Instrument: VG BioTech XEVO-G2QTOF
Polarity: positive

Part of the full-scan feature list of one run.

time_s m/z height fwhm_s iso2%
52 223.971 5.2e2 1 -
52 408.100 3.5e2 1 -
52 300.001 3.7e2 2 -
53 310.827 4.1e2 1 -
53 382.080 6.0e2 1 -
53 131.035 5.4e2 2 -
53 225.014 5.2e2 1 -
53 408.092 4.8e2 1 -
53 212.852 3.3e2 1 -
53 81.034 3.2e2 3 -
53 357.025 4.9e2 1 -
53 174.883 4.1e2 1 -
53 163.055 3.5e2 1 -
53 161.097 4.7e2 1 -
53 279.045 3.4e2 1 -
53 382.085 3.3e2 1 -
54 176.101 5.7e2 1 -
54 221.027 4.8e2 3 -
54 163.060 6.0e2 1 -
54 109.031 4.4e2 1 -
54 220.029 3.2e2 1 -
54 455.116 5.6e2 1 -
54 99.044 5.1e2 0 -
54 490.176 3.1e2 1 -
54 279.049 5.0e2 2 -
54 243.027 6.6e2 3 -
54 248.065 3.5e2 1 -
54 144.103 3.9e2 1 -
54 335.070 8.2e2 1 -
54 381.072 7.1e2 1 -
54 429.945 3.6e2 1 -
54 455.105 3.1e2 1 -
54 324.015 5.6e2 2 -
55 294.002 4.5e2 3 -
55 158.961 4.2e2 1 -
55 305.969 3.5e2 2 -
55 302.028 4.7e2 1 -
55 304.155 3.6e2 1 -
55 331.952 3.4e2 1 -
55 134.049 4.5e2 1 -
55 102.058 3.8e2 1 -
56 202.953 3.7e2 1 -
56 429.938 5.2e2 3 -
56 129.023 4.4e2 1 -
56 543.146 4.3e2 0 -
56 134.078 3.6e2 3 -
56 166.086 3.2e2 2 -
56 147.075 7.6e2 0 -
56 186.997 5.3e2 1 -
56 335.077 4.9e2 3 -
56 723.204 3.3e2 2 -
56 187.104 7.0e2 1 -
56 286.093 5.4e2 1 -
56 134.082 4.6e2 2 -
56 476.166 4.4e2 3 -
56 219.031 3.2e2 1 -
56 95.049 6.1e2 2 -
56 836.116 5.6e2 2 -
56 134.085 3.6e2 1 -
56 837.111 8.8e2 1 -
56 837.156 6.4e2 1 -
56 518.218 3.2e2 1 -
56 410.014 4.2e2 1 -
56 712.190 3.8e2 1 -
56 476.154 3.2e2 1 -
57 306.005 7.0e2 1 -
57 558.083 4.8e2 2 -
57 576.118 4.2e2 1 -
57 161.047 3.9e2 1 -
57 783.218 8.7e2 1 -
57 174.039 7.7e2 1 -
57 397.023 3.5e2 1 -
57 99.044 7.7e2 2 -
57 289.093 7.2e2 2 -
57 286.089 6.1e2 1 -
57 294.000 4.3e2 2 -
57 147.079 4.3e2 1 -
57 712.707 3.4e2 1 -
57 838.140 3.4e2 1 -
57 149.064 3.3e2 1 -
57 185.129 4.3e2 1 -
57 271.079 3.7e2 3 -
57 491.177 3.4e2 1 -
57 577.112 3.4e2 2 -
57 205.119 7.0e2 2 -
57 228.050 6.5e2 1 -
57 171.029 4.6e2 4 -
57 838.127 4.2e2 1 -
57 117.055 3.7e2 2 -
57 326.127 3.1e2 1 -
57 150.080 6.1e2 1 -
57 204.088 5.9e2 2 -
57 348.070 5.4e2 1 -
57 128.043 5.0e2 2 -
57 414.036 4.7e2 1 -
57 836.145 4.4e2 3 -
57 186.112 4.1e2 1 -
57 147.062 5.4e2 2 -
57 113.023 4.0e2 2 -
57 541.163 3.3e2 1 -
57 490.189 5.5e2 2 -
57 738.138 4.5e2 1 -
57 173.026 4.0e2 1 -
57 198.148 3.4e2 2 -
57 189.125 3.3e2 1 -
57 139.056 3.2e2 1 -
58 256.084 7.9e2 2 -
58 541.126 5.3e2 1 -
58 410.013 5.0e2 1 -
58 264.019 3.9e2 2 -
58 291.054 3.5e2 1 -
58 723.187 3.2e2 1 -
58 324.013 3.0e2 1 -
58 157.017 6.8e2 1 -
58 131.127 4.7e2 1 -
58 128.110 4.1e2 1 -
58 493.995 3.0e2 2 -
58 307.085 8.2e2 2 -
58 370.083 6.7e2 1 -
58 306.001 5.7e2 1 -
58 664.114 5.6e2 3 -
58 128.069 4.9e2 2 -
58 531.065 4.5e2 0 -
58 102.090 4.4e2 2 -
58 128.105 4.2e2 3 -
58 243.025 3.5e2 1 -
58 233.978 3.2e2 1 -
58 576.099 7.9e2 2 -
58 494.013 5.5e2 1 -
58 650.208 5.5e2 1 -
58 294.005 5.0e2 1 -
58 175.021 4.1e2 2 -
58 231.097 3.5e2 4 -
58 185.125 3.1e2 1 -
58 144.100 6.0e2 3 -
58 414.055 3.6e2 1 -
58 591.990 3.4e2 0 -
58 130.086 5.0e2 2 -
58 133.140 3.4e2 1 -
58 348.071 7.0e2 1 -
58 186.114 5.0e2 2 -
58 410.023 4.2e2 1 -
58 838.141 4.0e2 1 -
58 277.938 3.6e2 1 -
58 336.015 3.5e2 2 -
58 190.109 3.4e2 1 -
58 306.011 3.3e2 2 -
58 494.005 5.0e2 0 -
58 161.045 4.2e2 1 -
59 172.097 8.7e2 3 -
59 405.010 8.5e2 2 -
59 204.086 5.1e2 1 -
59 140.998 4.3e2 1 -
59 104.109 3.6e2 4 -
59 186.111 3.3e2 1 -
59 168.990 3.1e2 1 -
59 305.999 4.8e2 1 -
59 175.104 4.7e2 1 -
59 187.111 4.3e2 1 -
59 97.031 4.4e2 1 -
59 176.093 4.2e2 1 -
59 346.049 5.1e2 1 -
59 307.079 4.6e2 2 -
59 147.069 3.5e2 1 -
59 247.064 3.2e2 1 -
59 277.935 5.1e2 1 -
60 205.951 7.3e2 2 -
60 175.024 4.0e2 1 -
60 321.951 4.5e2 1 -
60 97.026 3.3e2 1 -
60 145.046 6.3e2 1 -
60 85.029 5.0e2 2 -
60 322.961 3.5e2 2 -
60 193.063 3.9e2 1 -
60 204.084 3.8e2 1 -
60 460.196 5.2e2 1 -
60 322.975 4.7e2 1 -
60 157.022 3.1e2 1 -
60 356.158 5.4e2 1 -
60 205.951 8.6e2 0 -
60 247.057 3.8e2 1 -
60 348.066 3.3e2 1 -
61 140.994 4.1e2 1 -
61 346.049 3.9e2 1 -
61 286.923 3.7e2 1 -
61 193.072 7.2e2 1 -
61 495.006 5.3e2 1 -
61 141.960 4.0e2 1 -
61 233.062 6.6e2 1 -
61 277.028 7.4e2 1 14
61 285.916 3.6e2 0 -
61 310.089 6.4e2 1 -
61 139.041 3.2e2 2 -
61 204.087 3.1e2 2 -
61 175.106 5.0e2 1 -
61 160.093 3.6e2 4 -
61 175.022 3.1e2 1 -
61 405.017 7.4e2 1 -
61 162.019 3.8e2 1 -
61 396.028 3.6e2 1 -
62 396.039 6.4e2 1 -
62 89.023 4.4e2 2 -
62 230.991 3.3e2 1 -
62 138.053 7.4e2 1 -
62 277.935 6.4e2 2 -
62 321.963 7.8e2 4 -
62 187.005 4.3e2 1 -
62 171.030 3.7e2 3 -
62 275.996 4.8e2 1 -
62 277.033 6.2e2 3 -
62 97.026 4.0e2 1 -
62 396.034 6.2e2 1 -
62 177.956 3.3e2 3 -
62 277.932 5.5e2 1 -
62 310.092 4.2e2 1 -
63 186.999 5.5e2 2 -
63 115.039 7.3e2 7 -
63 405.017 6.1e2 2 -
63 275.992 6.1e2 3 -
63 128.949 3.9e2 4 -
63 285.921 3.9e2 0 -
63 101.023 3.3e2 3 -
63 310.096 4.2e2 2 -
63 159.945 3.6e2 2 -
63 309.090 5.2e2 2 -
63 216.963 3.3e2 3 -
65 113.962 4.0e2 3 -
65 186.996 4.6e2 2 -
65 285.905 3.3e2 3 -
65 160.060 6.1e2 4 -
65 128.952 3.8e2 6 -
65 230.988 3.2e2 1 -
65 113.965 4.7e2 6 -
65 241.927 3.9e2 1 -
65 285.914 5.3e2 3 -
65 286.921 6.6e2 5 -
65 321.954 4.6e2 1 -
66 187.002 6.7e2 1 -
66 229.976 4.1e2 3 -
66 150.055 5.0e2 1 -
66 381.080 4.9e2 1 -
66 89.023 6.3e2 6 -
66 335.977 3.7e2 0 -
66 285.911 5.7e2 1 -
66 186.997 4.1e2 0 -
66 278.980 3.3e2 1 -
66 231.966 5.0e2 5 -
67 159.944 3.9e2 1 -
67 177.959 3.3e2 1 -
67 179.048 7.6e2 3 -
67 150.059 7.5e2 4 -
68 162.024 3.6e2 1 -
68 229.974 3.3e2 1 -
68 241.928 3.1e2 2 -
68 172.097 3.1e2 3 -
68 285.911 4.5e2 1 -
68 309.094 6.6e2 4 -
68 335.976 7.8e2 1 -
68 175.024 6.4e2 2 -
68 379.968 4.5e2 1 -
69 277.938 6.1e2 1 -
69 131.034 5.1e2 3 -
69 335.979 7.9e2 4 -
69 263.018 7.2e2 2 -
69 310.093 4.6e2 2 -
69 148.061 4.2e2 3 -
69 380.977 3.4e2 1 -
69 147.032 3.2e2 1 -
69 133.031 4.2e2 5 -
69 128.953 4.1e2 1 -
70 177.043 8.9e2 0 -
70 309.092 5.2e2 2 -
70 128.950 4.3e2 1 -
70 263.957 4.0e2 2 -
70 143.032 3.8e2 2 -
70 277.938 3.7e2 2 -
70 72.082 3.2e2 1 -
70 393.982 3.9e2 1 -
70 335.948 3.1e2 2 -
70 179.051 5.6e2 1 -
70 113.964 4.8e2 2 -
70 230.995 4.2e2 4 -
70 187.000 3.4e2 2 -
71 95.013 7.2e2 2 -
71 335.986 3.5e2 1 -
71 189.038 6.9e2 3 -
72 141.958 8.7e2 4 -
72 263.962 7.2e2 2 -
72 148.060 3.9e2 1 -
72 393.980 8.2e2 1 -
72 179.048 5.9e2 3 -
72 437.976 4.4e2 1 -
72 230.984 4.0e2 1 -
72 202.951 6.0e2 5 -
72 72.081 5.2e2 1 -
72 230.996 4.8e2 1 -
72 128.070 3.2e2 2 -
72 177.042 4.2e2 1 -
72 335.948 5.5e2 1 -
72 393.989 8.1e2 1 -
72 174.076 7.0e2 3 -
73 130.966 4.4e2 7 -
73 115.039 3.9e2 1 -
73 98.982 4.7e2 1 -
73 124.039 3.7e2 1 -
73 201.957 6.2e2 2 -
73 309.096 3.4e2 0 -
73 335.944 6.0e2 1 -
73 111.010 8.3e2 1 -
73 437.987 4.7e2 1 -
73 230.984 3.6e2 1 -
74 128.951 4.8e2 4 -
74 124.041 4.7e2 1 -
74 202.953 5.1e2 1 -
74 335.977 4.9e2 2 -
74 437.971 7.9e2 1 -
74 230.991 7.6e2 3 -
74 158.957 5.0e2 2 -
74 263.014 4.0e2 1 -
74 438.976 4.1e2 1 -
75 291.947 3.2e2 1 -
75 291.954 3.8e2 3 -
75 309.097 3.5e2 1 -
75 201.959 5.6e2 2 -
76 186.998 3.3e2 1 -
76 202.949 4.1e2 1 -
76 130.019 3.3e2 1 -
76 115.040 5.0e2 1 -
76 277.034 4.1e2 2 -
76 140.007 3.1e2 2 -
77 202.953 5.8e2 1 -
77 277.030 3.7e2 2 -
77 160.060 4.1e2 2 -
77 263.965 3.2e2 1 -
77 160.063 4.0e2 1 -
77 277.034 3.6e2 1 -
77 189.035 3.6e2 1 -
78 335.979 3.0e2 1 -
78 162.021 3.5e2 2 -
78 202.950 5.2e2 2 -
79 230.991 5.5e2 4 -
79 310.094 4.3e2 2 -
79 148.059 3.2e2 3 -
79 438.978 4.4e2 4 -
79 130.021 3.0e2 5 -
80 291.952 5.4e2 5 -
80 202.949 4.2e2 1 -
80 263.955 8.7e2 2 -
80 201.961 5.8e2 2 -
80 189.037 3.2e2 3 -
81 310.097 6.9e2 1 -
81 104.053 3.8e2 4 -
81 201.956 6.2e2 6 -
82 130.967 4.8e2 6 -
82 393.995 6.7e2 1 -
82 202.952 5.5e2 2 -
82 277.036 3.3e2 3 -
82 130.049 5.5e2 3 -
82 180.053 3.1e2 1 -
82 438.984 4.8e2 1 -
83 230.992 5.1e2 1 -
83 438.970 3.5e2 1 -
83 201.956 7.4e2 2 -
83 180.050 3.4e2 2 -
83 98.984 3.2e2 1 -
83 263.959 8.6e2 3 -
84 201.953 5.7e2 1 -
84 181.045 4.0e2 1 -
84 202.952 4.8e2 2 -
84 394.983 3.1e2 1 -
85 158.964 6.3e2 1 -
85 130.966 4.3e2 2 -
86 391.985 3.6e2 2 -
86 277.035 3.1e2 2 -
86 172.100 5.2e2 1 -
87 130.047 4.9e2 1 -
87 310.086 6.0e2 1 -
87 172.097 5.1e2 2 -
88 193.034 3.5e2 2 -
89 291.952 7.1e2 4 -
89 310.096 4.2e2 2 -
89 291.955 6.5e2 1 -
89 394.995 3.5e2 1 -
89 394.987 6.5e2 4 -
89 215.014 4.2e2 1 -
89 68.997 3.2e2 2 -
90 309.102 4.0e2 1 -
90 193.031 3.3e2 1 -
90 287.982 3.3e2 2 -
90 212.011 3.4e2 3 -
90 148.058 3.3e2 0 -
90 130.022 6.2e2 5 -
90 212.006 3.2e2 4 -
90 172.095 4.2e2 3 -
91 140.005 6.2e2 5 -
91 148.063 3.2e2 0 -
91 201.960 6.5e2 1 -
91 335.943 7.7e2 2 -
91 291.952 7.2e2 2 -
92 201.956 7.7e2 2 -
